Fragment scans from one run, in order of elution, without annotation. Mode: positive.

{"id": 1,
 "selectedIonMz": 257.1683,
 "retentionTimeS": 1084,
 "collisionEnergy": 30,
 "x": [78.8974, 221.1404, 257.1669],
 "RelativeIntensity": [1744, 1716, 10000]}

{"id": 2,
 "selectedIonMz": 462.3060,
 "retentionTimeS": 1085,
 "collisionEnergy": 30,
 "x": [59.0603, 88.1117, 94.0662, 102.1275],
 "RelativeIntensity": [2347, 10000, 2034, 7480]}

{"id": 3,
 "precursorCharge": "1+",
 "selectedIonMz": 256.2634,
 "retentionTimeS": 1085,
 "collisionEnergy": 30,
 "x": [58.8678, 73.4538, 121.0303, 153.6445, 159.6879, 256.2630],
 "RelativeIntensity": [1455, 1069, 1006, 1021, 942, 10000]}

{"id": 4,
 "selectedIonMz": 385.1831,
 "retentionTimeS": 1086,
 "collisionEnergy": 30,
 "x": [59.0601, 88.1120, 97.0647, 102.1268, 109.0642, 125.9454],
 "RelativeIntensity": [6330, 9449, 6859, 7719, 10000, 5917]}

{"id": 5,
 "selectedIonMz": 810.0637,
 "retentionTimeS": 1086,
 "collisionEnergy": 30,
 "x": [89.9590, 90.0707, 95.0854, 96.0609, 166.1590, 180.0636, 184.0736, 204.1023, 210.0756, 250.1069, 264.1219, 264.2690, 265.1262, 343.3040, 368.3528, 505.3524, 549.5229, 759.5936, 776.5940, 777.6004, 778.6003, 792.0788, 792.5865],
 "RelativeIntensity": [1030, 373, 303, 267, 344, 259, 471, 337, 584, 723, 1122, 318, 359, 267, 722, 341, 296, 1436, 323, 10000, 2671, 544, 475]}

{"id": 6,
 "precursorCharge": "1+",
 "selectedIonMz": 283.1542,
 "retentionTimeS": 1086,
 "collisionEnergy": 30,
 "x": [52.9627, 61.7356, 119.1730, 148.7706, 160.5371, 186.3741, 210.0891, 230.2052],
 "RelativeIntensity": [7915, 10000, 8799, 8325, 7959, 8125, 9448, 8584]}

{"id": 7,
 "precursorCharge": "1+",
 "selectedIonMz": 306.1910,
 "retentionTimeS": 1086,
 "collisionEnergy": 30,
 "x": [276.7125],
 "RelativeIntensity": [10000]}

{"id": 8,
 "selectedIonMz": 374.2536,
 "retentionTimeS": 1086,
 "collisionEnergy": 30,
 "x": [59.0603, 62.9094, 88.1121, 118.0376, 369.1451],
 "RelativeIntensity": [2795, 3188, 10000, 2925, 3062]}

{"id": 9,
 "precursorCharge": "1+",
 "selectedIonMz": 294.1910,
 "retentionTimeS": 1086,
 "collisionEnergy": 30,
 "x": [67.8994, 82.9949, 96.9330, 200.1595],
 "RelativeIntensity": [7661, 8633, 9517, 10000]}

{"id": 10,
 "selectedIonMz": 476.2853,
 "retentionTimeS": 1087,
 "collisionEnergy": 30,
 "x": [51.9754, 59.0603, 88.1118, 102.1278, 375.8784, 415.3610, 462.5629],
 "RelativeIntensity": [3464, 5405, 10000, 5684, 3662, 3572, 3994]}

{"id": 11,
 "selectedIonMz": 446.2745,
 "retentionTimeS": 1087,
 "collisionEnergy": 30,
 "x": [53.5435, 55.4602, 58.8203, 61.3978, 74.1831, 88.1119, 102.1275, 131.4245, 295.5805, 396.4271],
 "RelativeIntensity": [1399, 1932, 1471, 1206, 1561, 10000, 2329, 1361, 1582, 1798]}

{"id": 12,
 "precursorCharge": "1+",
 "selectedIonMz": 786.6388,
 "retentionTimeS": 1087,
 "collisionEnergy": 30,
 "x": [184.0739, 208.8231, 304.1079, 691.9774],
 "RelativeIntensity": [10000, 2979, 3206, 4326]}

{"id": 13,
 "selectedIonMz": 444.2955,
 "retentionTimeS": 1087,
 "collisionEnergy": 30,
 "x": [51.0541, 59.0602, 88.1120, 109.0175, 136.1420, 191.0812, 254.1063, 303.1485],
 "RelativeIntensity": [3645, 4822, 10000, 3501, 4009, 4128, 3616, 3723]}

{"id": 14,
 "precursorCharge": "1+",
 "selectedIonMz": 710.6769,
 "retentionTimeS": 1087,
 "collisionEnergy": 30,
 "x": [145.4448, 161.8960, 667.3409],
 "RelativeIntensity": [9644, 10000, 9468]}

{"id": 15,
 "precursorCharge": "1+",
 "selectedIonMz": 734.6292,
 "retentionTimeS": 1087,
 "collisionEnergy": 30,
 "x": [86.9112, 102.7268, 184.0750],
 "RelativeIntensity": [8589, 7583, 10000]}

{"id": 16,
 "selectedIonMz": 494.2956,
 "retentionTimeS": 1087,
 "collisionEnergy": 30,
 "x": [102.1277, 215.8073, 297.2125, 305.3774, 308.8873, 348.8721],
 "RelativeIntensity": [10000, 2418, 2388, 2424, 2903, 2568]}

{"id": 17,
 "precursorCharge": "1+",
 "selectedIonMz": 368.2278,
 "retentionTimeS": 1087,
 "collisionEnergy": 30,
 "x": [57.2090, 122.4540, 164.1788],
 "RelativeIntensity": [10000, 9653, 9225]}

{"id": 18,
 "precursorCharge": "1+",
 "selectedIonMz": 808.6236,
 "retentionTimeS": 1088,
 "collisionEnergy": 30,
 "x": [88.1108, 95.0840, 97.1005, 102.1275, 107.0844, 109.1004, 121.0995, 123.0784, 123.1159, 137.1308, 184.0734, 196.0585, 198.0746, 204.1002, 210.0760, 216.0992, 250.1074, 262.1053, 264.1229, 276.1195, 318.1686, 368.2198, 436.2827, 446.3033, 468.3091, 504.3430, 536.3713, 572.4059, 640.4719, 684.6212, 708.5337, 758.5867, 759.5866, 776.5970, 777.6006, 808.6232],
 "RelativeIntensity": [176, 173, 75, 195, 80, 145, 126, 96, 81, 87, 850, 116, 76, 131, 236, 92, 499, 86, 1050, 79, 80, 105, 188, 92, 126, 203, 80, 129, 118, 112, 78, 749, 75, 5361, 710, 10000]}

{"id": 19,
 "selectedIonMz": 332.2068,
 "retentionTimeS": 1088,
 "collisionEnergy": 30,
 "x": [55.5172, 62.5830, 64.0988, 88.1120, 125.1212],
 "RelativeIntensity": [4150, 4021, 4832, 10000, 4478]}

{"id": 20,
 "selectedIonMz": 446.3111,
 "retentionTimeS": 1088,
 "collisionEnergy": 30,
 "x": [72.6133, 88.1119, 102.1279, 168.3580],
 "RelativeIntensity": [1310, 10000, 1775, 1353]}

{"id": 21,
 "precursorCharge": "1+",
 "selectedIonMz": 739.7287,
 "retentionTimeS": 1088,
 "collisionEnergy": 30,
 "x": [78.1812, 88.1119, 227.0101, 600.9389],
 "RelativeIntensity": [5337, 10000, 4529, 5972]}

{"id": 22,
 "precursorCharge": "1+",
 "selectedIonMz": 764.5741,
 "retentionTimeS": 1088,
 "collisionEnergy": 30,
 "x": [102.1274, 133.7108, 192.8772, 195.0532],
 "RelativeIntensity": [10000, 496, 496, 504]}

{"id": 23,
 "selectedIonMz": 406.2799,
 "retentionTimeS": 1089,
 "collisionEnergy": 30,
 "x": [88.1118, 134.4703, 148.7977, 172.7210, 233.1788, 267.6764],
 "RelativeIntensity": [10000, 4885, 4731, 4333, 5181, 4333]}

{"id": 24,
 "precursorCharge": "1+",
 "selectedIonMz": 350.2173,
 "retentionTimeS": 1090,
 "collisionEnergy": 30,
 "x": [51.3493, 86.2662, 140.2700, 158.7372, 253.0733],
 "RelativeIntensity": [9058, 7939, 9214, 8545, 10000]}

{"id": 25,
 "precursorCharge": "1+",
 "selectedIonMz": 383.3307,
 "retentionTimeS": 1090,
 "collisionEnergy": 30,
 "x": [88.1120, 88.8962, 130.8496, 182.0441, 383.3295],
 "RelativeIntensity": [2319, 1742, 1510, 1564, 10000]}

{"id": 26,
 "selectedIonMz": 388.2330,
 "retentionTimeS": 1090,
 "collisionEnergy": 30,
 "x": [59.0604, 72.3917, 88.1119, 113.3422, 147.5197, 329.9232],
 "RelativeIntensity": [1752, 1049, 10000, 1061, 1196, 1132]}

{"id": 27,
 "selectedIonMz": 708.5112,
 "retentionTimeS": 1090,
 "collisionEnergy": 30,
 "x": [495.2668, 551.3325, 607.3900, 663.4520],
 "RelativeIntensity": [9097, 9297, 10000, 3130]}

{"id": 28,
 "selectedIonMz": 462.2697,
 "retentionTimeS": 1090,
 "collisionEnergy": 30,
 "x": [59.0604, 88.1120, 102.1276, 115.0753],
 "RelativeIntensity": [2458, 10000, 5571, 2954]}

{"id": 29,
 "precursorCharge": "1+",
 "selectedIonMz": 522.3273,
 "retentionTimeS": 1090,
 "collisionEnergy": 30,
 "x": [88.1117, 97.0646, 103.0255, 179.1630, 315.6766],
 "RelativeIntensity": [10000, 4294, 3894, 3345, 3254]}

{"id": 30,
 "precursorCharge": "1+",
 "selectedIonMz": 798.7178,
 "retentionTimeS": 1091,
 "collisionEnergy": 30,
 "x": [184.0733, 262.7938, 283.1450],
 "RelativeIntensity": [10000, 4936, 6268]}

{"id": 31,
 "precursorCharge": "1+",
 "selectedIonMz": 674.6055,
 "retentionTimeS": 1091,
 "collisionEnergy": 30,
 "x": [77.6102, 88.1120, 202.8704, 674.6113],
 "RelativeIntensity": [901, 1183, 1254, 10000]}

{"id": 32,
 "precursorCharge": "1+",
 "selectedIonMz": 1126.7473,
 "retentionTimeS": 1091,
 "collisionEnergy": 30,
 "x": [119.0852, 133.0654, 155.9038, 635.4385],
 "RelativeIntensity": [10000, 1993, 1781, 2001]}

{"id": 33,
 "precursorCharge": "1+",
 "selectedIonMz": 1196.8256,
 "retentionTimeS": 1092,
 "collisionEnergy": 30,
 "x": [226.3871, 579.8768, 756.0809],
 "RelativeIntensity": [7959, 10000, 7354]}

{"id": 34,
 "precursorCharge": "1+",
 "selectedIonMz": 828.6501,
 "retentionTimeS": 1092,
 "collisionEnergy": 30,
 "x": [184.0518, 184.0732, 345.0118, 555.6691],
 "RelativeIntensity": [295, 10000, 162, 167]}

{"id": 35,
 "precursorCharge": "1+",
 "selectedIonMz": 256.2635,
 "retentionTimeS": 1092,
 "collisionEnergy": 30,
 "x": [63.7461, 224.9930, 256.2637],
 "RelativeIntensity": [1061, 1224, 10000]}

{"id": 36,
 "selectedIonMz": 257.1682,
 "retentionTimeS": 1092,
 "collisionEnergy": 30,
 "x": [100.8153, 133.3168, 175.0903, 257.1671],
 "RelativeIntensity": [1561, 1472, 1893, 10000]}

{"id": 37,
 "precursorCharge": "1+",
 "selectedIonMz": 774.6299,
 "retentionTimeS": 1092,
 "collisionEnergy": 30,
 "x": [97.9779, 131.9106, 184.0731, 191.7992],
 "RelativeIntensity": [5273, 5298, 10000, 5474]}

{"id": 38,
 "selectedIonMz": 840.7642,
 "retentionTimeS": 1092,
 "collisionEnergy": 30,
 "x": [88.1118, 184.0735, 509.0961, 699.6138],
 "RelativeIntensity": [10000, 1920, 1493, 2822]}

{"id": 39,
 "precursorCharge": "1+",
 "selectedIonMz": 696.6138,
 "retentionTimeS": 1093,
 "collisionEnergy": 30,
 "x": [88.1119, 313.2057, 457.5585],
 "RelativeIntensity": [10000, 5317, 5659]}

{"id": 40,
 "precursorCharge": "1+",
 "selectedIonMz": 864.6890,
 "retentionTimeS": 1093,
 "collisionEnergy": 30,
 "x": [96.0773, 119.0602, 138.1058, 184.0727, 349.3878, 864.6884],
 "RelativeIntensity": [553, 283, 241, 900, 289, 10000]}

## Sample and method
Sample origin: Caenorhabditis elegans
MS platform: Thermo Orbitrap ID-X Tribrid
Time: day 1 adult
Material: whole worms (day 1 adults)
Medium: NGM plates with OP50, 51 mM NaCl
Method: positive mode lipidomics, C18
Genotype: osm-8(dr170) mutant
Sample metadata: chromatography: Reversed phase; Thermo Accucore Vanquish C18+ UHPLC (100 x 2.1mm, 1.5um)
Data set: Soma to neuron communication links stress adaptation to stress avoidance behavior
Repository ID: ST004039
